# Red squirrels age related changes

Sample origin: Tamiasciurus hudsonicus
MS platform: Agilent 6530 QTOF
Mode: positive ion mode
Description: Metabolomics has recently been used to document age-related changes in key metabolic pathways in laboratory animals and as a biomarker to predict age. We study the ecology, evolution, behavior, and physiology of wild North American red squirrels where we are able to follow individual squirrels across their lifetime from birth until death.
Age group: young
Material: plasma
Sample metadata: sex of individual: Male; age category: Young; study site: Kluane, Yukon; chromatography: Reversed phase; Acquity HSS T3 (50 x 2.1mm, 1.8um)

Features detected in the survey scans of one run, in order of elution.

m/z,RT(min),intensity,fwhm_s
601.468,23.53,8.3e3,3
557.440,23.54,7.6e3,4
741.552,23.54,2.9e3,4
513.414,23.54,6.0e3,3
176.953,23.54,5.3e3,30
615.429,23.54,4.1e3,3
597.417,23.54,3.6e3,4
110.009,23.54,3.2e3,57
921.751,23.54,3.0e3,30
818.594,23.55,4.5e3,6
569.387,23.55,4.4e3,4
139.983,23.55,3.6e3,29
675.523,23.55,3.5e3,4
469.384,23.56,5.0e3,3
185.109,23.56,3.7e3,56
883.770,23.56,2.6e3,16
841.582,23.56,2.4e3,7
923.013,23.56,2.3e3,194
923.738,23.56,2.3e3,23
585.383,23.57,5.9e3,3
608.466,23.57,4.8e3,4
273.258,23.57,4.5e3,3
425.358,23.57,3.2e3,4
92.967,23.57,3.0e3,55
736.538,23.57,2.6e3,5
672.577,23.57,2.5e3,10
922.759,23.57,2.4e3,30
381.334,23.57,2.3e3,3
433.333,23.57,2.1e3,6
630.449,23.58,2.9e3,5
455.316,23.59,6.9e3,7
147.953,23.59,4.7e3,42
479.375,23.59,4.3e3,4
901.719,23.59,3.5e3,14
917.721,23.59,3.1e3,29
467.384,23.59,2.8e3,2
881.754,23.59,2.5e3,22
318.951,23.59,2.2e3,5
802.601,23.59,4.7e3,4
421.330,23.59,4.2e3,4
